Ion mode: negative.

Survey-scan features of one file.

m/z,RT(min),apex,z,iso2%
190.926,10.47,6.1e0,-,-
122.899,10.48,4.1e0,-,-
287.781,10.49,5.1e0,-,-
114.938,10.49,1.6e1,-,-
418.959,10.49,1.2e1,-,-
162.990,10.49,1.1e1,-,-
774.271,10.49,7.1e0,-,-
145.933,10.50,1.7e1,-,-
112.986,10.50,8.1e0,-,-
127.872,10.51,2.8e1,-,-
155.867,10.51,6.1e0,-,-
425.115,10.51,3.0e0,-,-
137.008,10.52,3.2e1,-,-
170.839,10.52,1.8e1,-,-
144.925,10.52,1.4e1,-,-
174.873,10.52,1.2e1,-,-
101.930,10.52,9.9e0,-,-
153.870,10.53,7.6e0,-,-
198.864,10.53,6.1e0,-,-
208.828,10.54,6.4e0,-,-
160.842,10.55,1.7e1,-,-
134.892,10.55,1.6e1,-,-
103.918,10.55,9.4e0,-,-
118.925,10.55,9.1e0,-,-
126.882,10.55,4.1e0,-,-
774.263,10.55,5.1e0,-,-
176.845,10.55,4.1e0,-,-
100.933,10.58,3.5e1,-,-
168.840,10.59,1.0e1,-,-
112.983,10.59,9.1e0,-,-
157.869,10.59,7.1e0,-,-
174.871,10.60,1.7e1,-,-
249.157,10.60,1.5e1,-,-
218.865,10.60,1.1e1,-,-
177.850,10.60,7.1e0,-,-
722.373,10.60,1.4e1,-,-
151.876,10.62,6.1e0,-,-
137.008,10.63,3.1e1,-,-
103.920,10.63,1.2e1,-,-
128.933,10.63,6.1e0,-,-
103.949,10.63,3.0e0,-,-
125.927,10.64,1.8e1,-,-
153.872,10.64,1.0e1,-,-
135.903,10.64,8.1e0,-,-
160.838,10.65,2.2e1,-,-
122.897,10.65,8.5e0,-,-
178.978,10.65,7.1e0,-,-
124.888,10.65,4.1e0,-,-
107.910,10.65,3.0e0,-,-
125.877,10.66,3.6e1,-,-
206.975,10.66,1.8e1,-,-
125.874,10.66,3.6e1,-,-
162.841,10.66,2.1e1,-,-
134.987,10.66,1.1e1,-,-
429.800,10.66,7.1e0,-,-
180.872,10.66,6.1e0,-,-
287.765,10.66,3.0e0,-,-
129.880,10.68,7.1e0,-,-
143.869,10.69,6.1e0,-,-
197.811,10.70,2.4e1,-,-
117.929,10.71,3.3e1,-,-
127.870,10.71,1.9e1,-,-
195.811,10.71,1.5e1,-,-
172.829,10.71,1.1e1,-,-
141.868,10.71,1.3e1,-,-
162.980,10.71,9.1e0,-,-
144.919,10.74,1.7e1,-,-
205.840,10.74,1.5e1,-,-
272.785,10.74,1.4e1,-,-
151.878,10.75,1.0e1,-,-
143.863,10.75,6.1e0,-,-
153.873,10.76,1.0e1,-,-
197.810,10.77,2.0e1,-,-
187.853,10.77,1.3e1,-,-
199.846,10.77,1.2e1,-,-
143.992,10.77,3.4e0,-,-
405.274,10.77,1.4e1,-,-
168.837,10.77,8.1e0,-,-
112.983,10.78,1.0e1,-,-
134.894,10.80,3.1e1,-,-
103.922,10.80,1.6e1,-,-
205.835,10.80,1.1e1,-,-
102.949,10.82,3.2e1,-,-
125.928,10.82,1.7e1,-,-
164.837,10.82,7.1e0,-,-
163.872,10.82,5.1e0,-,-
118.930,10.83,1.4e1,-,-
178.976,10.83,9.1e0,-,-
178.866,10.83,4.9e0,-,-
144.925,10.84,1.3e1,-,-
200.856,10.84,8.1e0,-,-
184.862,10.84,5.1e0,-,-
207.837,10.85,1.2e1,-,-
135.900,10.86,1.5e1,-,-
146.941,10.86,1.4e1,-,-
103.917,10.86,1.3e1,-,-
195.805,10.86,1.3e1,-,-
339.207,10.86,9.1e0,-,-
297.152,10.87,1.5e1,-,-
127.872,10.87,2.8e1,-,-
206.829,10.87,5.1e0,-,-
134.987,10.88,1.2e1,-,-
170.832,10.89,1.4e1,-,-
134.992,10.89,7.1e0,-,-
136.890,10.90,1.7e1,-,-
200.858,10.90,1.3e1,-,-
157.862,10.90,1.2e1,-,-
137.008,10.91,3.6e1,-,-
102.947,10.92,2.8e1,-,-
118.992,10.92,7.1e0,-,-
162.839,10.93,2.2e1,-,-
159.866,10.93,9.1e0,-,-
206.975,10.94,1.0e1,-,-
114.934,10.95,1.6e1,-,-
216.856,10.95,9.1e0,-,-
197.813,10.97,1.9e1,-,-
144.922,10.97,1.2e1,-,-
123.905,10.98,7.1e0,-,-
265.150,10.99,1.6e1,-,-
173.871,10.99,1.2e1,-,-
178.979,11.02,8.1e0,-,-
125.931,11.03,1.5e1,-,-
170.835,11.03,1.2e1,-,-
293.192,11.03,4.1e0,-,-
118.994,11.04,7.0e0,-,-
172.866,11.04,1.4e1,-,-
179.837,11.04,7.1e0,-,-
136.895,11.05,1.2e1,-,-
190.931,11.05,8.2e0,-,-
114.936,11.06,1.8e1,-,-
145.926,11.06,8.1e0,-,-
141.869,11.07,9.1e0,-,-
207.838,11.07,7.9e0,-,-
143.867,11.07,7.2e0,-,-
180.861,11.07,7.1e0,-,-
123.900,11.09,5.1e0,-,-
206.968,11.09,9.1e0,-,-
125.875,11.10,3.0e1,-,-
162.983,11.10,1.6e1,-,-
188.841,11.11,1.0e1,-,-
157.864,11.11,1.0e1,-,-
160.844,11.12,2.5e1,-,-
112.982,11.12,5.1e0,-,-
187.847,11.13,1.0e1,-,-
102.950,11.14,2.7e1,-,-
144.924,11.14,1.3e1,-,-
344.867,11.14,4.1e0,-,-
195.813,11.15,1.4e1,-,-
123.901,11.15,7.1e0,-,-
176.829,11.15,3.0e0,-,-
127.868,11.16,2.7e1,-,-
134.894,11.16,2.6e1,-,-
146.937,11.16,1.2e1,-,-
183.010,11.16,8.1e0,-,-
128.875,11.16,4.1e0,-,-
170.832,11.17,1.4e1,-,-
120.900,11.17,3.0e0,-,-
179.843,11.18,8.1e0,-,-
157.862,11.18,5.1e0,-,-
272.783,11.19,8.1e0,-,-
164.837,11.19,7.1e0,-,-
165.851,11.20,5.1e0,-,-
171.896,11.21,6.1e0,-,-
167.880,11.21,4.1e0,-,-
114.936,11.22,1.5e1,-,-
125.932,11.23,2.3e1,-,-
161.864,11.23,1.6e1,-,-
272.790,11.23,1.1e1,-,-
100.932,11.24,3.1e1,-,-
134.988,11.24,9.1e0,-,-
206.828,11.24,6.1e0,-,-
168.835,11.25,9.1e0,-,-
134.897,11.26,2.3e1,-,-
103.920,11.26,1.1e1,-,-
178.978,11.26,8.8e0,-,-
173.876,11.28,1.6e1,-,-
200.858,11.28,1.1e1,-,-
173.873,11.29,1.4e1,-,-
311.166,11.29,8.1e0,-,-
164.838,11.29,8.1e0,-,-
505.248,11.30,7.1e0,-,-
143.990,11.30,3.0e0,-,-
160.846,11.31,2.2e1,-,-
144.919,11.31,1.4e1,-,-
143.865,11.31,8.1e0,-,-
170.835,11.31,1.9e1,-,-
123.903,11.31,1.0e1,-,-
136.894,11.32,1.3e1,-,-
429.795,11.32,6.1e0,-,-
122.898,11.32,6.1e0,-,-
405.268,11.33,1.4e1,-,-
135.898,11.33,9.1e0,-,-
207.837,11.33,8.0e0,-,-
197.811,11.34,2.7e1,-,-
195.811,11.34,2.1e1,-,-
112.990,11.35,9.1e0,-,-
217.869,11.35,7.1e0,-,-
174.873,11.37,1.6e1,-,-
118.928,11.37,1.2e1,-,-
103.924,11.37,1.0e1,-,-
178.974,11.37,7.9e0,-,-
160.845,11.37,2.8e1,-,-
162.982,11.37,1.6e1,-,-
272.795,11.37,9.1e0,-,-
102.948,11.38,3.0e1,-,-
134.892,11.38,2.7e1,-,-
112.988,11.38,5.7e0,-,-
117.928,11.40,3.1e1,-,-
173.868,11.40,1.4e1,-,-
227.788,11.40,5.6e0,-,-
127.872,11.41,2.5e1,-,-
135.893,11.41,5.1e0,-,-
368.965,11.41,5.1e0,-,-
112.984,11.42,7.5e0,-,-
134.993,11.42,1.0e1,-,-
197.806,11.43,1.9e1,-,-
405.266,11.43,1.3e1,-,-
199.805,11.43,1.2e1,-,-
118.998,11.43,8.1e0,-,-
513.308,11.43,7.1e0,-,-
157.866,11.43,6.1e0,-,-
300.797,11.43,4.1e0,-,-
125.929,11.44,2.4e1,-,-
311.167,11.44,7.1e0,-,-
653.377,11.45,1.4e1,-,-
216.853,11.45,1.2e1,-,-
129.872,11.45,7.3e0,-,-
113.926,11.45,7.1e0,-,-
118.990,11.45,7.1e0,-,-
168.985,11.47,3.0e0,-,-
175.870,11.48,8.7e0,-,-
195.808,11.48,1.9e1,-,-
200.860,11.48,8.1e0,-,-
227.792,11.48,5.1e0,-,-
146.936,11.49,1.5e1,-,-
173.873,11.49,1.4e1,-,-
155.868,11.49,6.1e0,-,-
172.871,11.50,1.0e1,-,-
187.857,11.50,9.1e0,-,-
298.153,11.50,7.1e0,-,-
513.294,11.50,4.1e0,-,-
113.921,11.50,4.1e0,-,-
137.009,11.52,3.2e1,-,-
160.848,11.52,2.3e1,-,-
192.916,11.52,4.8e0,-,-
103.922,11.53,1.0e1,-,-
141.866,11.53,8.1e0,-,-
179.846,11.53,6.1e0,-,-
125.873,11.53,2.8e1,-,-
136.875,11.53,1.0e1,-,-
277.140,11.53,7.1e0,-,-
176.858,11.53,6.1e0,-,-
146.904,11.54,4.1e0,-,-
184.866,11.55,1.0e1,-,-
272.792,11.56,6.1e0,-,-
197.809,11.57,2.4e1,-,-
207.841,11.57,1.3e1,-,-
143.869,11.57,6.1e0,-,-
188.845,11.58,6.1e0,-,-
118.925,11.59,1.6e1,-,-
559.311,11.59,6.1e0,-,-
128.932,11.59,5.1e0,-,-
118.010,11.59,3.0e0,-,-
102.952,11.59,2.7e1,-,-
162.840,11.59,2.4e1,-,-
112.987,11.59,1.4e1,-,-
144.919,11.60,1.2e1,-,-
195.815,11.61,1.5e1,-,-
199.804,11.61,1.1e1,-,-
174.870,11.62,1.3e1,-,-
113.923,11.62,3.0e0,-,-
134.895,11.63,3.6e1,-,-
172.830,11.63,1.7e1,-,-
189.861,11.63,6.3e0,-,-
183.013,11.64,1.1e1,-,-
125.932,11.64,1.8e1,-,-
160.843,11.65,2.1e1,-,-
199.856,11.65,1.6e1,-,-
172.873,11.65,9.6e0,-,-
160.845,11.66,2.9e1,-,-
207.834,11.66,1.1e1,-,-
199.798,11.66,1.0e1,-,-
155.866,11.66,8.1e0,-,-
162.843,11.68,2.0e1,-,-
136.894,11.68,1.6e1,-,-
125.873,11.69,3.0e1,-,-
102.949,11.69,2.1e1,-,-
187.850,11.69,8.1e0,-,-
104.932,11.69,3.0e0,-,-
146.933,11.70,1.8e1,-,-
153.872,11.70,9.1e0,-,-
653.370,11.70,1.2e1,-,-
406.265,11.72,3.0e0,-,-
297.154,11.73,2.4e1,-,-
485.290,11.75,1.6e1,-,-
207.837,11.75,9.1e0,-,-
117.928,11.75,3.3e1,-,-
161.865,11.75,1.7e1,-,-
405.278,11.75,1.6e1,-,-
136.895,11.75,1.5e1,-,-
134.990,11.75,1.1e1,-,-
200.863,11.75,6.7e0,-,-
125.875,11.76,2.8e1,-,-
168.840,11.76,1.3e1,-,-
173.871,11.77,9.1e0,-,-
118.927,11.78,1.0e1,-,-
199.799,11.79,8.7e0,-,-
405.266,11.80,1.5e1,-,-
201.859,11.81,6.1e0,-,-
197.806,11.81,2.2e1,-,-
127.870,11.81,1.9e1,-,-
200.850,11.81,1.3e1,-,-
101.929,11.82,1.0e1,-,-
190.877,11.82,4.6e0,-,-
103.919,11.83,7.1e0,-,-
170.833,11.85,2.1e1,-,-
208.823,11.85,8.1e0,-,-
122.892,11.86,6.1e0,-,-
113.924,11.86,5.1e0,-,-
145.926,11.86,6.1e0,-,-
178.983,11.87,7.1e0,-,-
117.931,11.88,3.1e1,-,-
137.009,11.88,3.0e1,-,-
144.923,11.88,1.3e1,-,-
102.945,11.90,2.3e1,-,-
127.874,11.90,2.0e1,-,-
143.867,11.90,8.1e0,-,-
265.147,11.91,3.7e1,-,-
699.384,11.91,1.1e1,-,-
206.974,11.92,1.5e1,-,-
141.867,11.92,9.0e0,-,-
174.860,11.92,1.1e1,-,-
134.893,11.93,3.0e1,-,-
172.834,11.93,2.3e1,-,-
195.812,11.93,1.8e1,-,-
161.870,11.93,1.4e1,-,-
153.869,11.94,1.1e1,-,-
101.938,11.94,9.1e0,-,-
199.801,11.95,1.0e1,-,-
101.948,11.95,5.1e0,-,-
405.271,11.96,1.8e1,-,-
123.906,11.96,8.1e0,-,-
145.929,11.96,7.8e0,-,-
114.936,11.97,1.8e1,-,-
113.924,11.97,9.2e0,-,-
118.994,11.97,8.1e0,-,-
118.902,11.97,6.1e0,-,-
179.837,11.97,4.1e0,-,-
125.925,11.98,2.2e1,-,-
161.862,11.99,1.2e1,-,-
163.857,11.99,1.0e1,-,-
174.829,11.99,8.1e0,-,-
216.855,12.01,9.1e0,-,-
309.168,12.02,7.4e0,-,-
118.927,12.03,1.1e1,-,-
179.837,12.03,4.1e0,-,-
146.935,12.03,2.0e1,-,-
173.868,12.03,1.0e1,-,-
103.916,12.03,8.9e0,-,-
164.834,12.03,8.1e0,-,-
114.947,12.04,1.1e1,-,-
127.867,12.05,1.9e1,-,-
144.926,12.06,1.5e1,-,-
143.980,12.06,4.1e0,-,-
158.872,12.06,3.0e0,-,-
117.929,12.07,3.0e1,-,-
101.932,12.07,9.1e0,-,-
405.274,12.08,1.4e1,-,-
197.810,12.09,2.7e1,-,-
125.873,12.10,2.7e1,-,-
134.894,12.11,3.5e1,-,-
117.926,12.11,3.0e1,-,-
206.833,12.11,7.1e0,-,-
217.865,12.11,5.1e0,-,-
117.930,12.13,3.0e1,-,-
311.167,12.13,2.5e1,-,-
114.934,12.13,1.8e1,-,-
187.976,12.13,7.1e0,-,-
168.836,12.14,1.2e1,-,-
112.984,12.14,9.1e0,-,-
113.930,12.15,7.1e0,-,-
153.868,12.16,9.1e0,-,-
127.872,12.17,1.8e1,-,-
206.979,12.17,1.4e1,-,-
172.862,12.18,1.5e1,-,-
160.842,12.19,2.1e1,-,-
162.987,12.19,1.3e1,-,-
122.887,12.19,5.1e0,-,-
197.806,12.19,1.7e1,-,-
272.784,12.20,1.1e1,-,-
164.842,12.21,1.0e1,-,-
216.859,12.21,1.0e1,-,-
178.977,12.21,8.4e0,-,-
125.872,12.22,2.6e1,-,-
127.868,12.22,1.3e1,-,-
103.921,12.22,1.2e1,-,-
125.878,12.23,2.4e1,-,-
159.866,12.23,1.4e1,-,-
141.867,12.23,9.1e0,-,-
195.812,12.24,1.2e1,-,-
